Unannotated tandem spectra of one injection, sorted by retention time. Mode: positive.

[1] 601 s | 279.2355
121.1204|1276,131.0856|1399,135.0974|1849,137.1530|1492,145.1077|1060,149.1079|3298,151.1120|1007,153.1001|1469,161.1399|1279,163.1281|1793,165.1291|1484,167.1018|3110,173.1573|1807,177.1440|1805,179.1276|1292,181.0975|1284,187.0988|1555,195.1513|1622,219.2168|3159,243.1785|10000,244.1611|1329,261.2005|9487

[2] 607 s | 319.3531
128.1158|1127,145.1156|1105,148.9907|779,191.0667|1160,219.0161|1312,231.0383|1903,232.1156|960,245.1512|1984,245.9907|1766,254.0533|1120,255.2612|1105,271.1821|3904,273.1994|906,275.0839|1311,278.0529|713,280.0844|923,282.1783|940,283.0398|4280,296.7721|1174,299.2540|6997,300.1250|2068,301.2197|10000

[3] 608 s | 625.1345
315.2019|796,328.0233|1002,349.1135|2756,350.0903|634,393.1768|737,419.1789|4021,469.0996|2365,541.3409|1183,559.3168|10000,560.2942|3662,561.3396|1119,566.2026|1532,573.2579|901,591.2617|7842,591.4148|895,592.2680|2520,593.2350|918,605.3340|1478,606.3322|2169,607.2966|620,608.3721|1315,623.1608|1122

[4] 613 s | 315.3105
152.0825|2683,166.1469|1176,188.1468|1421,201.0218|1154,231.0531|1151,250.2563|2307,252.2858|2021,257.2096|1549,258.0232|2627,259.0973|3423,268.1513|3013,269.3287|1681,270.2903|3584,271.7093|1180,277.1247|1915,279.2446|8281,280.0219|1978,287.0219|1142,295.1531|10000,296.1904|5278,297.2736|1874,298.2698|3010

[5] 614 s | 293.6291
105.0667|690,107.1295|597,109.0921|2230,135.0970|773,137.0788|9463,155.0947|653,159.1471|547,163.1053|811,165.0996|5112,166.1344|575,169.0522|470,173.0938|781,177.0968|526,187.1237|1326,191.0873|836,205.0943|523,215.1516|974,229.1128|1001,239.1132|1909,257.1559|2455,275.1661|10000,276.1610|1967

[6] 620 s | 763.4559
369.1562|280,423.1991|1066,441.2157|1437,442.1707|322,465.1546|739,477.2202|637,491.1343|1125,495.1907|409,513.2290|320,519.1977|853,545.1502|1312,563.1960|950,564.2378|279,617.3014|840,635.2261|657,665.2497|710,666.2615|317,691.2057|3235,692.2067|872,719.2897|10000,720.2797|3840,721.3228|1014

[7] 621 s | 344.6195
102.1317|5513,120.1142|10000,201.1158|773,229.0843|363,252.1900|620,261.0263|496,266.9594|568,280.0844|795,283.0594|677,283.2822|763,284.3343|900,295.1027|353,298.2239|969,300.2861|7671,301.2440|1705,308.2960|718,312.9593|467,319.7094|381,323.2096|382,326.3000|2729,327.3496|846,334.7095|457

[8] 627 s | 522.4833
184.0277|10000,185.0378|600,504.3298|8638,505.2880|1976,506.3196|586

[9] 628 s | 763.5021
317.1747|5186,441.1614|1521,467.1149|2373,467.3000|1270,468.3085|1301,563.1968|1525,665.2454|1465,691.2621|4675,692.2379|1404,699.0357|1405,719.2927|10000,720.3174|4194,725.3472|2495,725.9708|1340,727.1809|2092,743.2701|3855,743.4554|1379,744.3979|4412,745.4133|4487,746.2686|3596,746.4895|1924,761.4031|2390

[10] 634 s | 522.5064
184.0618|3843,391.3101|215,461.2985|249,463.2074|205,485.2237|223,488.3152|221,503.2614|767,504.3166|10000,505.3026|3130,506.3643|734

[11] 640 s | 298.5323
132.1419|1907,136.9590|3137,138.9281|1086,141.0532|1274,155.1155|1004,159.1154|2354,162.2095|2834,165.0842|856,168.0774|1263,181.0531|2109,206.9906|1016,212.2406|1501,219.0113|2161,229.1154|1886,237.0844|1147,242.1159|1198,260.1469|1166,261.0844|1407,278.2241|7329,279.2296|10000,280.2708|5713,288.3151|4255

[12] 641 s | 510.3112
327.1707|323,375.2651|691,376.3052|836,377.2934|10000,378.2959|3196,408.3085|256,431.1296|687,449.2613|377,463.2312|310,464.2126|228,465.2108|309,467.3039|315,472.8050|236,473.1823|272,483.4341|225,491.1984|1105,491.7971|233,492.2619|1626,493.2927|1281,494.2659|1010,500.9950|276,501.2877|235

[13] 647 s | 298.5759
115.0771|704,117.9911|606,125.1367|596,139.0165|570,147.0594|520,193.2094|634,198.1508|589,206.9594|517,213.9594|826,219.0314|814,227.0158|814,228.9595|517,231.1477|1626,237.2564|553,241.0865|564,251.2001|652,261.1184|2196,267.2137|841,269.0824|600,274.8694|726,279.1954|10000,279.9905|614

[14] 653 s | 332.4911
240.2643|10000,241.3016|1199,285.2999|498,296.2087|307,313.1423|1327,314.1932|1368

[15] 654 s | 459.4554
135.0679|1079,147.0118|324,153.0853|3062,163.0551|408,205.0951|3218,207.0497|303,219.0745|1019,221.1294|376,237.0698|1181,241.1113|300,277.1442|934,278.2512|261,317.1519|509,353.1413|284,360.2567|452,414.1993|518,423.3246|1881,424.3205|643,425.1542|285,440.2555|978,441.2258|10000,442.2065|2190

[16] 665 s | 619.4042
239.0334|243,499.3348|10000,500.2847|2477,501.3788|352,539.3409|1317

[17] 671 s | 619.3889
183.1779|298,307.0688|840,314.1479|291,344.3748|1670,345.1951|402,364.0530|292,426.3344|277,499.3471|10000,500.3673|2415,501.3747|539,515.2954|405,531.0469|330,539.3328|1066,540.1732|292,560.0965|359,575.1698|357,582.3091|513,600.3838|3257,601.0352|490,601.3405|1152,602.3682|837,603.1784|612

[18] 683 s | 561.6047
185.0844|3696,313.7097|1456,351.0423|1731,381.1842|2578,382.2490|3655,393.2428|2566,408.1200|1627,482.2718|2502,484.1154|1920,498.3318|2151,503.2093|1855,506.0206|2617,515.8972|1471,517.3475|2654,520.9598|2449,525.3809|3030,526.1371|1787,531.0532|2668,542.2083|4666,542.9706|1766,543.2813|10000,544.1699|4841

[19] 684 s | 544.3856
171.0375|689,175.0532|833,187.0156|514,195.1441|795,244.9678|500,251.1418|505,269.2383|664,375.2591|585,376.2631|854,377.2902|10000,378.2456|2327,379.4509|531,382.3722|677,393.2862|2275,400.2999|431,411.2795|2018,500.3144|433,510.3242|528,525.3093|646,526.2542|1735,527.3278|985,528.2207|720

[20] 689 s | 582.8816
536.5824|204,546.5062|10000,547.4507|4902,548.4749|1265,564.4822|4602,564.9885|423,565.4165|1343,565.9489|258,566.4460|432

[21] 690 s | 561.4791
266.1548|1527,277.2380|1830,295.1663|1970,351.0881|1609,391.3385|1469,426.2954|1638,447.3800|1990,489.0252|1687,496.1755|2478,502.2585|1541,503.1760|1653,505.2516|1504,511.1823|2422,512.3355|1511,516.3734|3701,528.2440|2688,534.5640|2010,542.4011|9741,543.2648|9468,543.9170|2847,544.3317|10000,545.1700|1890

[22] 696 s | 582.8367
536.5271|218,546.4828|10000,547.4995|4548,548.4523|988,563.4527|2094,564.4256|5063,564.8794|462,565.4039|2035,566.3940|395

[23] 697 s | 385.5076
220.9280|1985,255.1541|2313,257.1781|2761,263.1315|2852,270.0219|1920,272.9279|2761,303.1442|3269,311.2698|2177,323.1970|3420,325.1116|1902,325.3703|2764,338.3771|2905,341.2360|3098,345.1164|2280,348.2277|4880,358.2093|4746,365.9907|2076,367.2044|10000,368.1155|2878,368.4153|4731,369.2651|3196,372.9846|4976

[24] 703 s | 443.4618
135.0643|2328,136.0719|323,147.1362|1058,149.1132|1002,153.0836|4688,163.1144|541,177.2010|318,189.0392|272,193.0967|304,205.0704|5679,206.0897|679,207.0038|582,221.0986|2369,259.1556|615,277.1891|2308,301.0918|284,327.2249|308,389.2077|622,407.2808|6147,408.2772|1875,425.2668|10000,426.3157|2842

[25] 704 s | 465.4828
155.0524|2245,183.0838|3987,226.1155|2131,277.0531|1614,279.0527|2847,283.1777|10000,309.2716|1434,325.1156|5005,325.8029|1337,338.1470|3325,341.2094|7300,355.1472|3064,367.1156|5396,397.0852|5947,422.8041|4487,430.3653|1565,435.3337|1666,436.1779|2166,442.7717|3843,449.2727|3669,450.1184|1329,457.6782|8032

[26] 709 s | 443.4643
135.0278|536,149.1313|344,153.0758|793,163.1875|412,205.1470|1348,207.1277|430,221.0555|908,277.1343|425,283.1537|1161,285.0130|329,299.1368|388,301.1215|3096,302.1182|574,355.2036|1499,356.2184|424,389.3415|334,397.2427|1553,398.2688|607,407.2469|2253,424.3390|662,425.2599|10000,426.2791|1624

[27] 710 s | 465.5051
208.0227|1670,239.1469|1581,242.9615|2272,261.1408|1727,282.1154|3127,283.1052|10000,299.1576|1794,301.0490|1930,309.1780|1593,340.1719|4148,391.7004|2947,392.2391|1696,405.2042|1608,406.2380|1748,430.0862|2207,434.2158|2927,445.6782|3213,446.1917|8076,447.3065|9341,448.3246|6001,449.2985|9395,450.2632|2646

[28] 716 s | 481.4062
355.1969|10000,356.1819|1707,357.2211|205,371.1638|319,372.1466|343,383.1703|433,461.2542|211,462.2975|279,463.1915|1041,464.1940|497,465.2792|644

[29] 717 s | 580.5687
284.2461|474,285.2648|493,294.1805|318,311.2864|286,505.4333|300,514.4414|652,515.4563|927,516.5165|684,532.4872|6548,533.4621|9116,534.4907|2375,535.4701|1054,543.4658|316,546.5223|277,550.4774|3662,551.4565|10000,552.4503|2404,553.4454|518,560.4238|335,561.4401|988,562.4255|3462,563.4193|1421

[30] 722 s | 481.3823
240.2060|1132,281.2093|260,283.0621|593,355.1710|10000,356.1899|2477,357.2487|230,381.1507|227,382.9914|315,437.2567|412,445.2310|383,449.1010|222,451.3100|240,462.2352|2800,463.2884|1748,464.2227|978,465.2812|2194

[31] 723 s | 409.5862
155.0556|376,169.0579|352,173.0718|552,193.0308|617,207.0842|545,209.1295|438,213.0593|403,223.1602|609,225.0967|637,239.1222|349,249.1389|798,253.1061|347,265.0922|416,267.1324|10000,268.1379|4851,269.1270|1107,295.1721|375,307.1444|535,321.1768|398,390.2496|566,391.2392|1373,392.3078|468

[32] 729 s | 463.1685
155.1145|528,195.0854|406,241.0072|10000,242.0398|1399,254.9591|551,267.2406|360,304.1783|536,317.2095|601,319.3038|642,323.0225|367,349.7413|1404,370.3030|1320,415.3484|916,427.3994|800,429.3332|670,430.2596|367,433.0253|354,443.2325|1483,445.3487|1791,446.1780|368,448.1779|360,461.3036|478

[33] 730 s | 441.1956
135.0795|776,153.0669|1094,161.1252|408,177.1087|397,205.0733|2147,219.0617|2245,255.1357|386,258.9732|474,277.1742|905,299.1150|887,315.0647|394,353.1745|643,365.1863|386,366.1393|461,393.2609|421,395.2672|888,405.2403|3147,406.2030|1010,421.1952|1107,422.2124|996,423.2473|10000,424.2824|2288

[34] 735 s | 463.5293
241.0121|10000,256.1781|2010,277.1468|1392,281.2093|1688,335.1437|2207,346.3605|2493,349.1246|1478,355.1752|4138,364.1467|1501,377.1068|2369,390.1813|2620,405.3221|2480,409.3219|2615,416.4912|1400,418.3027|5420,419.1750|4041,427.3172|4006,428.3765|1791,444.2674|4951,445.2843|9194,446.2873|4595,447.2862|5073

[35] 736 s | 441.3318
163.1070|478,205.1133|699,219.0430|533,257.0808|451,265.1785|455,269.0712|497,297.0809|852,298.1120|876,299.1699|773,315.1147|1343,337.0587|673,351.1322|473,377.2065|590,393.2124|770,394.2164|792,395.2616|858,404.2024|601,405.3165|1135,421.2296|10000,422.2458|8901,423.2432|5059,424.2667|1786

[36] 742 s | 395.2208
199.1294|812,223.1484|706,237.0700|932,241.1452|851,251.1210|2764,253.1956|1464,267.1729|1329,269.1400|3640,270.1449|1001,271.1554|1394,279.1996|682,293.1996|2571,294.1285|793,307.1653|1484,311.1860|8623,312.1974|2474,325.1544|1016,335.1866|965,375.2489|2993,376.2866|720,377.2907|10000,378.3200|2211

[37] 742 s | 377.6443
131.1080|2708,142.0740|3218,144.8258|1989,149.1081|2671,157.0995|7441,159.0971|10000,171.0338|9072,185.0788|1720,197.0729|5483,211.0789|1993,223.1593|1917,237.1402|2510,250.0707|2081,251.1230|4126,253.1640|5718,283.1207|2261,293.1597|5454,295.1810|4932,306.1069|1859,309.1744|1825,321.1390|2776,373.0845|1788

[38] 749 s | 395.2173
149.1010|2798,187.0693|2428,201.1181|2922,212.9945|3162,239.0295|2705,265.1378|2424,267.1533|5732,268.1657|3230,269.0905|5391,270.0915|2849,271.1038|3582,284.1677|3428,293.0805|2925,307.2001|2605,309.1092|2900,311.1444|10000,324.2130|2437,335.2139|4707,337.2201|2429,375.2418|9727,377.2391|6001,391.1780|2700

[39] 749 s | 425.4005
161.0669|402,163.0935|525,171.0622|439,187.0501|398,189.0575|648,229.0378|499,231.0913|1093,245.1669|1720,249.0716|378,271.2222|404,299.1350|645,301.1036|1146,327.2387|472,337.1693|857,355.1679|414,365.2587|378,389.2465|1316,397.2249|504,406.2410|1898,407.2766|10000,408.2388|2876,409.2944|508

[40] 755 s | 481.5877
355.1859|10000,356.1786|2113,357.1367|270,453.3291|1405

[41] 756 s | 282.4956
107.1214|373,109.1393|884,111.1376|614,121.1442|620,123.1090|490,125.1083|452,135.1075|1719,137.0930|542,149.1390|1797,151.1128|625,153.1571|490,163.1542|1112,165.1024|511,177.1368|1143,191.1508|848,198.2156|396,212.1304|328,247.2204|10000,248.2647|1440,263.2086|916,265.2383|7729,266.2161|928

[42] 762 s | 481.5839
355.2157|10000,356.2245|1912,357.2238|347,436.1960|453,453.3260|1432,464.1798|292

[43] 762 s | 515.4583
142.8801|303,234.0844|231,301.9775|299,307.1168|242,338.1467|396,347.2057|443,350.2527|300,392.3560|235,395.2809|10000,396.3094|1678,397.2321|411,411.2935|249,413.0843|312,428.3368|214,435.3249|2114,436.2295|780,457.3478|399,458.4247|499

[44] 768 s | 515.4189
233.9935|470,302.1250|903,376.1466|422,381.1481|552,395.3295|3181,396.3394|720,397.2302|438,415.2414|414,435.2783|10000,435.4423|1118,436.3472|3655,457.2792|698,470.8109|409,471.2654|1711,481.2415|409,484.3549|732,496.2124|579,496.9823|773,497.2426|1355,497.4690|764,498.2328|874,499.3139|770

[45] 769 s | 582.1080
214.0015|2213,227.0375|1315,227.9911|1777,241.9040|1678,271.0927|1667,280.2131|2136,283.9864|2471,302.0152|7427,303.0541|1526,326.2120|2213,457.3267|10000,531.2196|2966,532.2734|3430,533.1852|1702,534.5479|1250,550.2936|1289,552.3024|1354,559.8458|1304,562.4020|4321,563.3425|1890,563.6398|1454,565.3019|1648

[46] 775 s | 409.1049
161.1139|2499,169.0171|1389,171.0400|1827,173.1171|1801,179.0971|1260,201.1246|1561,211.1242|1934,225.1237|1411,227.0671|1375,229.1130|10000,230.1775|1246,241.1797|1333,249.0840|1782,263.1438|1736,265.1162|2076,267.1236|2271,283.1754|3201,285.1975|1455,321.1543|2008,339.1685|3938,391.2522|6055,392.2978|1459

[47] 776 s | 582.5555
302.0840|3755,308.1738|1613,309.2542|1604,375.2519|1438,457.4022|2305,501.3198|2815,502.3168|1777,524.2614|2471,525.1685|1978,530.5486|3010,535.1934|1677,537.2199|1555,546.3696|1653,547.3737|2507,548.4408|4265,562.4067|2742,563.4158|5146,564.4373|10000,565.3019|6055,566.1381|2686,566.4906|5830,567.1317|1321

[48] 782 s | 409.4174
195.0873|910,201.0703|856,209.1054|1855,211.1188|811,223.1131|864,225.0858|1531,227.1454|1515,249.1589|1531,265.1381|1160,266.1356|1080,267.1428|5366,268.1419|1041,283.1375|2539,284.1411|10000,285.1319|6665,286.1720|1255,307.1170|684,351.2417|1061,365.2438|1827,389.2173|1310,391.2460|4238,392.2660|1002

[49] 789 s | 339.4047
135.1263|325,149.1245|386,163.1430|359,167.0963|332,171.1321|500,181.1607|324,185.1547|369,191.1869|346,195.1137|459,199.1270|607,209.1768|424,213.1571|706,223.2021|353,227.1755|854,237.1848|312,241.1955|933,255.1698|1135,269.1995|925,303.3027|3049,304.2756|684,321.2632|10000,322.2704|1714

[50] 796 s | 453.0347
172.2219|906,184.2300|606,283.2677|214,309.1137|388,310.3486|1372,312.3346|10000,313.3715|2756,325.1098|259,407.3118|541,417.1735|273,425.2865|307,433.0510|216,434.5078|247,435.3004|959,435.9811|307,436.2761|326,446.7406|239

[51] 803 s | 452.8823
184.2041|352,190.1730|226,215.1706|251,222.8999|243,295.0932|231,309.0771|361,310.3491|1396,312.3554|10000,313.3329|2764,392.2495|419,393.3318|260,404.3662|261,406.2485|551,410.2686|306,411.1565|473,417.1712|229,420.2865|262,431.9914|303,433.2325|251,435.2155|901,436.2668|353,436.6967|337

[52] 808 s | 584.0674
226.9962|884,227.9501|1071,241.1433|594,270.0678|734,271.0248|2061,284.0329|1250,302.0751|1647,434.2892|1129,463.1538|1021,464.4914|555,472.1889|667,490.2487|7173,491.2278|3330,527.1471|603,533.2058|3799,534.2180|5732,535.2384|2151,549.4482|734,554.3446|718,564.2755|10000,564.7256|669,565.2848|2407

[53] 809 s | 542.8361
161.0766|3906,162.0004|660,175.1167|565,178.0522|3264,179.0193|725,187.0378|653,189.1091|779,202.0767|876,204.0621|540,208.0410|1857,230.0315|1255,245.2427|2908,246.1482|942,248.0319|10000,249.0203|2157,263.1875|8740,264.2258|1199,280.0761|783,492.2613|640,510.2448|641,511.1875|629,524.2297|777

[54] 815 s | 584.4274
213.9686|581,227.9474|588,302.0265|688,326.1559|572,490.2826|1630,491.2355|1050,524.3716|569,533.2056|828,534.1985|1697,535.2623|688,536.2323|1090,538.2844|950,548.4413|3062,548.5798|604,549.4973|1309,550.3215|1147,564.4735|4304,565.3199|2820,565.5216|598,566.4691|10000,567.4280|3296,568.2886|623

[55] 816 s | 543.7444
161.0466|3394,177.0128|1179,178.0588|2742,179.0519|1619,189.0269|1155,202.0557|1527,207.9832|2979,220.0543|1255,245.1931|3477,247.2803|2085,248.0321|10000,249.0489|2861,262.0984|1973,263.1891|5474,264.2503|1471,265.2491|2318,280.0742|2031,379.3187|3064,451.2403|1192,483.2729|1318,524.2319|2539,527.3690|1854

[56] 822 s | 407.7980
187.0851|928,199.1362|1744,203.1557|1242,225.0218|2228,227.1416|931,229.1430|788,239.0603|1654,247.0445|1321,253.0806|837,263.1611|1129,265.0856|1844,267.1076|771,281.1102|1041,305.1723|1796,319.1445|2512,323.2018|936,337.1906|1348,371.2175|3779,372.1966|1467,389.2244|10000,390.2210|1466,391.2231|2051

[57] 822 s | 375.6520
157.1081|1240,195.0901|830,207.0793|519,209.1039|1814,210.1490|466,211.1552|778,221.0981|403,223.1484|2448,224.1192|425,225.1349|329,235.1158|1176,237.1321|428,249.1443|10000,250.1530|3325,251.1503|8110,252.1985|1511,263.1179|947,265.1540|306,277.1360|1731,278.1469|469,291.1737|1252,305.1519|822

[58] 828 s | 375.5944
142.1323|548,157.0493|951,159.1052|720,195.0974|836,197.0662|475,207.1137|557,209.1370|1318,211.1464|575,221.0862|538,223.1484|2063,225.1427|582,235.0977|787,236.1968|1234,249.0978|10000,250.1137|3774,251.1158|7109,252.1465|660,263.1486|825,277.1043|1168,278.0894|759,291.1776|1487,305.1271|993

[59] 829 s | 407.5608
171.0549|3726,196.9984|3608,199.0685|6519,215.1002|4238,225.0683|3311,227.0600|4290,242.0767|5386,243.1064|3835,251.0912|4067,253.1578|3767,265.1354|3943,267.0706|5566,283.1051|5396,285.1533|9316,293.1369|3342,307.1577|4365,321.2169|3662,339.2441|3704,371.3342|4688,389.2780|10000,390.2415|3999,391.2448|7598

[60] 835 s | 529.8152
246.2095|4431,255.0853|4548,264.1329|4263,292.1158|8120,337.2407|3474,341.3029|2996,349.9282|3311,368.1225|3394,387.1520|3823,395.2405|3276,436.2717|4111,456.2872|3237,466.2119|3645,477.4721|10000,480.3967|7236,484.5547|6689,485.2452|5786,492.3034|3367,502.9594|3376,510.8727|3530,511.6800|4465,513.3861|4175

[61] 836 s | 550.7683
266.2556|217,282.2566|917,294.2413|10000,295.2627|2073,296.3115|223,300.2470|1918,301.2802|579,532.5166|938,533.4752|358

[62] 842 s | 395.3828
183.0775|701,199.1316|906,237.1106|922,241.1242|870,251.1643|3406,253.1165|1118,265.2347|696,267.1328|628,268.1850|2194,269.1423|4707,271.1472|1137,283.1794|897,293.1738|4565,294.1650|1329,297.1713|893,307.2155|2037,311.1818|10000,312.2353|2302,325.2424|1615,335.1987|718,377.2967|9453,378.2526|2830

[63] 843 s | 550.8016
265.3211|211,266.2752|251,268.2338|240,282.2798|1055,294.2710|10000,295.2055|1309,296.1732|869,297.2029|307,300.2846|1434,339.0920|227,465.3495|262,513.2967|255,516.5623|214,531.4503|266,532.4909|1141,533.3815|4329,534.2905|1166

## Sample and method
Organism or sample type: Fungi
Mass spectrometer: amaZon X
Preparation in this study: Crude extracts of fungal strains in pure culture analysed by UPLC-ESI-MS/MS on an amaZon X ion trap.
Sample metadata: method: UPLC-ESI-MS/MS, amaZon X; setting: root endosphere isolate; material: crude extract of pure fungal culture
Study: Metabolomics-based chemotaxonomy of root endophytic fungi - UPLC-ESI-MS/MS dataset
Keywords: Endophytes, Fungi
